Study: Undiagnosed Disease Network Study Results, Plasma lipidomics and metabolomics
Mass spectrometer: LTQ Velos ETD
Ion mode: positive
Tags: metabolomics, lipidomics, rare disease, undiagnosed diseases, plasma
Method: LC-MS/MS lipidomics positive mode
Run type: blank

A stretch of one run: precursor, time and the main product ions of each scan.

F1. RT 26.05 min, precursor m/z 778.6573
731.5202 6% / 743.5283 100% / 760.5606 10% / 761.5427 20%

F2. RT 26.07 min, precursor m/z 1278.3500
266.9794 15% / 281.0537 41% / 281.9624 16% / 324.9156 12% / 326.9389 9% / 340.9095 34% / 341.8842 12% / 354.9725 100% / 355.9868 48% / 357.0749 22% / 414.9529 17% / 428.9528 82% / 430.0492 33% / 431.0247 29% / 502.9921 37% / 504.0670 28% / 505.0959 26% / 1260.1641 11%

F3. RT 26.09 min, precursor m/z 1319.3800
961.8795 33% / 986.5544 24% / 1010.9551 86% / 1020.5304 27% / 1031.4557 46% / 1133.6863 30% / 1176.2352 24% / 1213.7271 53% / 1256.9764 63% / 1259.3322 65% / 1261.0526 35% / 1261.9684 71% / 1266.1385 55% / 1272.3844 26% / 1275.3218 33% / 1300.9580 100% / 1301.7407 95% / 1307.0016 40%

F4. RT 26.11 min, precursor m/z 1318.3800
339.1966 31% / 641.0995 24% / 807.8891 30% / 823.8220 34% / 851.2998 58% / 1058.0502 43% / 1185.8998 28% / 1190.0554 51% / 1227.9395 50% / 1230.2767 100% / 1231.4414 34% / 1232.8685 55% / 1256.1836 41% / 1269.7439 31% / 1285.8795 47% / 1299.9199 69% / 1301.0354 80% / 1316.8408 58%

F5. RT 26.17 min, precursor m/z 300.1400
99.0974 15% / 121.0375 7% / 131.1455 5% / 164.9095 5% / 168.0970 10% / 175.1031 20% / 186.1389 6% / 194.8629 11% / 197.1957 26% / 211.1521 16% / 215.8947 23% / 231.0545 22% / 237.2833 4% / 282.2951 82% / 283.2486 100% / 290.9678 6%

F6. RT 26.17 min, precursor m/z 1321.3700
965.9832 13% / 1009.8466 13% / 1049.0203 10% / 1067.1722 9% / 1165.2170 13% / 1219.1880 9% / 1243.0332 11% / 1259.0132 11% / 1260.2236 23% / 1261.1854 24% / 1262.1368 11% / 1262.7899 9% / 1264.5645 19% / 1275.0444 15% / 1284.4751 17% / 1302.7865 100% / 1303.5930 37% / 1304.2683 20%

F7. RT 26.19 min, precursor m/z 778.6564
92.0385 8% / 101.1406 6% / 123.1160 8% / 209.0118 23% / 221.0478 60% / 225.0072 19% / 237.0430 100% / 238.8445 10% / 239.0582 54% / 253.0383 35% / 255.0546 14% / 264.1072 7% / 271.0489 13% / 442.2655 9% / 507.4725 7% / 534.6993 8% / 629.8232 9% / 646.1669 7%

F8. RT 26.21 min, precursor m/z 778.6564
731.5094 6% / 743.5187 100% / 760.6611 11% / 761.5384 21%

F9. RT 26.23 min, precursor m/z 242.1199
123.0547 8% / 139.0472 9% / 142.0461 9% / 170.1243 7% / 179.1657 14% / 181.0822 7% / 182.0306 90% / 183.1078 23% / 184.1994 23% / 197.1606 8% / 198.8067 8% / 200.1264 26% / 201.9550 6% / 206.2403 7% / 207.1731 10% / 224.0604 100% / 225.1802 55% / 228.0203 6%

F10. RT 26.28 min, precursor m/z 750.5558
95.0844 77% / 331.3379 72% / 457.2346 87% / 494.5153 80% / 551.3269 90% / 636.9397 92% / 674.0217 79% / 680.3008 74% / 692.4507 91% / 712.6664 100%

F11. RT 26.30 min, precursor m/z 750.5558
479.3672 9% / 521.3519 11% / 620.4051 9% / 662.1453 15% / 663.5281 26% / 665.1432 23% / 687.4874 23% / 690.6858 22% / 691.4150 11% / 692.4156 21% / 704.3669 12% / 714.5261 23% / 715.5546 56% / 720.2423 9% / 723.0386 9% / 731.6127 19% / 732.5480 100% / 733.5105 54%

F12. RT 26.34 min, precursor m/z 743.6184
220.9158 7% / 236.9510 12% / 252.9043 14% / 461.1923 41% / 473.1867 100% / 477.1204 8% / 479.1377 19% / 489.2092 36% / 491.1546 41% / 507.2325 19% / 683.5377 15% / 685.5739 7% / 701.3445 18% / 708.4355 10% / 713.4410 29% / 724.8710 41% / 725.5246 88% / 731.4088 21%
